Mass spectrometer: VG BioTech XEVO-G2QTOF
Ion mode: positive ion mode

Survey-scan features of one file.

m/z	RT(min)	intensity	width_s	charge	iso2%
664.215	4.28	7.4e2	1	-	-
636.234	4.28	5.1e2	1	-	-
545.198	4.28	6.2e2	2	1	-
225.148	4.28	9.6e2	3	-	-
273.087	4.28	8.8e2	4	-	-
235.169	4.28	4.9e2	1	-	-
672.265	4.28	8.4e2	2	1	-
506.196	4.28	5.5e2	1	-	-
630.191	4.28	4.5e2	1	-	-
628.180	4.29	1.2e3	2	1	-
503.248	4.29	6.1e2	3	-	-
667.219	4.29	5.3e2	1	-	-
251.139	4.29	4.3e2	1	-	-
376.285	4.29	4.3e2	2	-	-
723.287	4.29	1.4e3	2	-	-
151.111	4.29	9.7e2	3	1	-
529.205	4.29	7.4e2	3	1	-
545.257	4.29	4.4e2	2	-	-
236.143	4.29	8.5e2	4	-	-
705.275	4.29	6.2e2	1	-	-
193.157	4.29	4.3e2	3	-	-
529.215	4.30	7.1e2	1	-	-
372.209	4.30	6.6e2	2	-	-
287.055	4.30	5.2e2	1	-	-
655.166	4.30	4.5e2	0	-	-
236.145	4.30	8.1e2	1	-	-
494.189	4.30	7.0e2	3	-	-
506.205	4.30	4.6e2	1	-	-
785.184	4.30	4.4e2	0	-	-
163.039	4.30	5.0e2	2	-	-
668.228	4.31	7.0e2	1	-	-
314.134	4.31	5.1e2	2	-	-
785.192	4.31	6.7e2	2	-	-
499.140	4.31	5.1e2	2	-	-
303.120	4.31	5.0e2	1	-	-
858.381	4.31	4.8e2	3	-	-
219.174	4.31	4.7e2	1	-	-
465.184	4.31	4.2e2	1	-	-
254.153	4.31	1.2e3	3	1	-
483.193	4.31	9.3e2	0	-	-
655.167	4.31	6.3e2	2	1	-
291.089	4.31	1.1e3	1	-	-
177.053	4.31	5.5e2	3	-	-
551.106	4.32	5.3e2	1	-	-
664.213	4.32	4.3e2	2	-	-
175.149	4.32	4.2e2	1	-	-
637.161	4.32	6.9e2	2	-	-
291.082	4.32	6.1e2	1	-	-
402.156	4.32	5.0e2	1	-	-
620.212	4.32	8.0e2	1	-	-
205.086	4.32	7.7e2	3	-	-
652.225	4.32	9.4e2	2	1	-
636.235	4.32	7.4e2	1	-	-
620.220	4.33	7.7e2	3	1	-
668.206	4.33	7.3e2	1	-	-
303.122	4.33	5.1e2	1	-	-
834.267	4.33	6.1e2	1	-	-
512.202	4.33	9.3e2	1	-	-
402.163	4.33	4.4e2	2	-	-
265.106	4.34	9.7e2	3	-	-
652.240	4.34	8.9e2	2	-	-
496.287	4.34	4.7e2	1	-	-
579.391	4.34	4.6e2	2	1	-
668.218	4.35	1.3e3	1	-	-
251.140	4.35	7.5e2	2	-	-
158.002	4.35	4.6e2	3	-	-
620.231	4.35	4.6e2	2	-	-
837.285	4.35	4.4e2	1	-	-
869.344	4.36	4.5e2	2	-	-
576.268	4.36	8.9e2	2	-	-
649.204	4.36	5.5e2	2	-	-
251.137	4.36	7.1e2	3	-	-
344.145	4.36	4.3e2	1	-	-
134.104	4.36	5.8e2	2	-	-
485.205	4.37	6.6e2	1	-	-
163.038	4.37	5.9e2	3	-	-
416.274	4.37	4.5e2	1	-	-
303.050	4.37	4.4e2	2	-	-
137.096	4.37	1.4e3	3	1	-
668.236	4.37	4.9e2	1	-	-
651.242	4.37	4.5e2	1	-	-
620.242	4.37	4.7e2	1	-	-
337.128	4.37	7.8e2	1	-	-
562.193	4.37	5.7e2	1	-	-
409.161	4.38	9.1e2	2	-	-
579.387	4.38	6.1e2	5	-	-
706.237	4.38	4.3e2	1	-	-
405.129	4.38	1.2e3	2	-	-
620.256	4.38	5.3e2	2	-	-
149.132	4.38	4.3e2	1	-	-
173.131	4.38	4.3e2	2	-	-
705.247	4.38	6.3e2	1	-	-
158.004	4.38	4.9e2	2	-	-
314.136	4.39	7.7e2	3	-	-
163.037	4.39	6.2e2	1	-	-
111.020	4.39	4.7e2	4	-	-
547.707	4.39	4.8e2	1	-	-
576.277	4.40	1.0e3	1	1	-
705.233	4.40	6.5e2	2	1	-
413.181	4.40	4.7e2	1	-	-
375.235	4.40	5.5e2	1	-	-
578.287	4.40	5.0e2	2	1	-
577.274	4.40	5.1e2	3	-	-
834.260	4.40	7.2e2	1	-	-
788.189	4.40	6.2e2	1	-	-
787.204	4.41	6.9e2	2	-	-
450.105	4.41	4.5e2	2	-	-
787.222	4.41	4.3e2	1	-	-
163.038	4.41	4.9e2	3	-	-
596.163	4.41	4.9e2	2	-	-
560.273	4.41	4.5e2	2	-	-
812.279	4.42	5.0e2	1	-	-
450.113	4.42	5.2e2	3	-	-
578.279	4.42	6.2e2	1	-	-
662.229	4.42	9.8e2	2	1	50
500.197	4.42	5.7e2	1	-	-
479.118	4.42	1.0e3	2	1	-
606.287	4.42	4.6e2	1	-	-
604.258	4.43	1.2e3	2	-	-
596.170	4.43	5.6e2	1	-	-
834.283	4.43	5.3e2	1	1	-
1354.452	4.43	6.8e2	2	-	-
158.002	4.43	5.1e2	5	-	-
375.235	4.44	6.1e2	1	-	-
251.137	4.44	8.4e2	4	1	-
509.183	4.44	4.5e2	2	-	-
151.111	4.44	6.3e2	2	-	-
1355.458	4.44	4.4e2	2	-	-
690.224	4.44	6.7e2	1	1	-
1020.432	4.44	6.1e2	2	-	-
576.281	4.45	5.7e2	1	1	-
416.263	4.45	1.3e3	3	1	-
527.192	4.45	6.3e2	2	-	-
314.134	4.45	4.6e2	1	-	-
371.206	4.45	1.4e3	3	1	-
111.019	4.45	4.9e2	6	-	-
852.282	4.45	5.4e2	1	1	-
609.168	4.45	6.7e2	2	-	-
163.147	4.45	5.3e2	2	-	-
583.227	4.46	5.4e2	1	-	-
265.181	4.46	8.0e2	3	-	-
646.252	4.46	4.7e2	1	-	-
535.106	4.47	1.0e3	2	-	-
651.226	4.47	7.5e2	1	-	-
852.273	4.47	4.6e2	1	-	-
620.257	4.47	4.3e2	3	1	-
583.226	4.47	9.4e2	1	1	-
583.218	4.47	1.0e3	1	-	-
251.133	4.47	5.6e2	1	-	-
416.255	4.47	5.0e2	1	-	-
609.151	4.48	4.7e2	1	-	-
606.270	4.48	7.3e2	1	-	-
565.211	4.48	6.2e2	3	-	-
219.174	4.48	4.4e2	3	-	-
677.243	4.49	6.3e2	2	-	-
680.232	4.49	4.6e2	2	-	-
834.284	4.49	1.3e3	1	-	-
632.216	4.49	4.9e2	1	-	-
565.201	4.49	4.4e2	1	-	-
583.215	4.49	5.6e2	1	-	-
588.264	4.50	7.5e2	1	-	-
272.065	4.50	5.6e2	0	-	-
625.151	4.50	5.2e2	0	-	-
535.115	4.50	5.4e2	1	-	-
677.238	4.50	7.8e2	1	-	-
660.254	4.50	6.8e2	1	-	-
677.247	4.50	6.1e2	2	-	-
595.306	4.51	5.1e2	1	-	-
834.259	4.51	7.7e2	1	-	-
707.217	4.51	5.0e2	2	-	-
251.140	4.51	5.8e2	1	-	-
210.158	4.51	9.4e2	1	-	-
272.063	4.51	4.4e2	1	-	-
576.263	4.52	5.0e2	1	-	-
596.315	4.52	4.7e2	1	-	-
450.107	4.52	4.6e2	1	-	-
625.158	4.52	1.2e3	2	-	-
1060.431	4.52	4.6e2	1	-	-
660.244	4.52	1.1e3	3	-	-
353.197	4.52	4.8e2	3	-	-
660.255	4.53	1.2e3	1	1	-
632.215	4.53	8.2e2	1	-	-
393.188	4.53	7.9e2	1	-	-
147.116	4.53	5.0e2	1	-	-
742.408	4.53	7.3e2	1	1	-
964.510	4.53	6.7e2	2	-	-
435.120	4.53	6.5e2	1	-	-
1060.400	4.53	5.7e2	1	1	-
410.166	4.53	1.4e3	3	-	-
606.254	4.53	8.2e2	1	-	-
576.294	4.53	5.7e2	1	-	-
219.173	4.53	4.7e2	1	-	-
583.265	4.53	4.6e2	1	-	-
576.271	4.53	9.7e2	3	-	-
673.221	4.53	7.8e2	1	-	-
491.162	4.53	4.5e2	1	-	-
163.148	4.53	1.1e3	3	-	-
527.190	4.53	1.1e3	3	-	-
509.184	4.53	1.1e3	1	-	-
193.155	4.53	6.7e2	3	-	-
